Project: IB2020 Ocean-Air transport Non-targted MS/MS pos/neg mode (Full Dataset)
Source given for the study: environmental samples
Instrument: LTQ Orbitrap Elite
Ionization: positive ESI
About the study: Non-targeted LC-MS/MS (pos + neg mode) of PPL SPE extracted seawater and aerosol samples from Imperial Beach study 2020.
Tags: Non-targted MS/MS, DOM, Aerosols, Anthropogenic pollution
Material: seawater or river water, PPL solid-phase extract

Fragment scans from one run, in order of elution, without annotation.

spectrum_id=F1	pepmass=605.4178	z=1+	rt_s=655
Product m/z	norm. int.
605.416	22
574.248	8
573.245	24
546.254	31
545.250	100
513.370	4
459.215	5
257.188	7
239.178	5
215.178	6
213.162	4
173.131	4
161.131	4
159.115	4
155.069	4
129.053	4
119.084	3
95.084	4

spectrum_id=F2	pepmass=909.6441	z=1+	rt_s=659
Product m/z	norm. int.
909.641	100
831.647	1
830.653	1
829.638	1
500.358	1
499.359	1

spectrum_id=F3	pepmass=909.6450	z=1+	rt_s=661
Product m/z	norm. int.
909.641	100
830.652	43
829.649	17
742.595	2
500.360	23
499.357	37
412.309	3
411.306	5

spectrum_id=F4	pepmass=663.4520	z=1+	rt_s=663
Product m/z	norm. int.
663.460	100
635.909	3
603.277	3
551.318	3
535.461	3
495.259	18
313.903	3
300.319	3
268.081	3
266.953	3
249.167	3
205.941	3
123.922	3
99.022	3
68.084	3

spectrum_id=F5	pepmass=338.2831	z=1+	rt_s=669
Product m/z	norm. int.
338.282	100
321.304	1
303.296	1
267.194	1
97.100	1

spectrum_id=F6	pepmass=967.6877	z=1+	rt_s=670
Product m/z	norm. int.
967.683	100
888.683	1
831.795	1
664.426	1
558.401	1
557.393	1
547.237	1
505.585	1
470.513	1
463.565	1
462.202	1
413.822	1
397.868	1
371.678	1
291.299	1
274.249	1
141.986	1
65.890	1

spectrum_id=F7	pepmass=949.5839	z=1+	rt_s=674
Product m/z	norm. int.
476.293	4
475.289	4
406.219	74
405.216	100
336.141	22
335.138	60
266.062	4
265.061	15

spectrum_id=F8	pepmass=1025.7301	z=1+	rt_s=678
Product m/z	norm. int.
1025.994	4
1025.910	4
1025.726	100

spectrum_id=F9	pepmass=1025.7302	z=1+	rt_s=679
Product m/z	norm. int.
1025.726	100
405.206	1

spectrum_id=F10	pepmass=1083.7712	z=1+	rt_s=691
Product m/z	norm. int.
1084.055	4
1083.960	6
1083.766	100

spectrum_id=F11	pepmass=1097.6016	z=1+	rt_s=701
Product m/z	norm. int.
561.297	58
560.294	100
559.290	52

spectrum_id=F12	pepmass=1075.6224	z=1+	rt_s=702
Product m/z	norm. int.
595.352	5
539.314	55
538.312	100
537.308	44
516.244	5
469.239	32
468.234	79
467.230	58
459.554	5
399.158	12
398.158	28
397.153	28
328.079	10
327.075	19
249.924	5
154.096	6
119.916	6
68.963	6
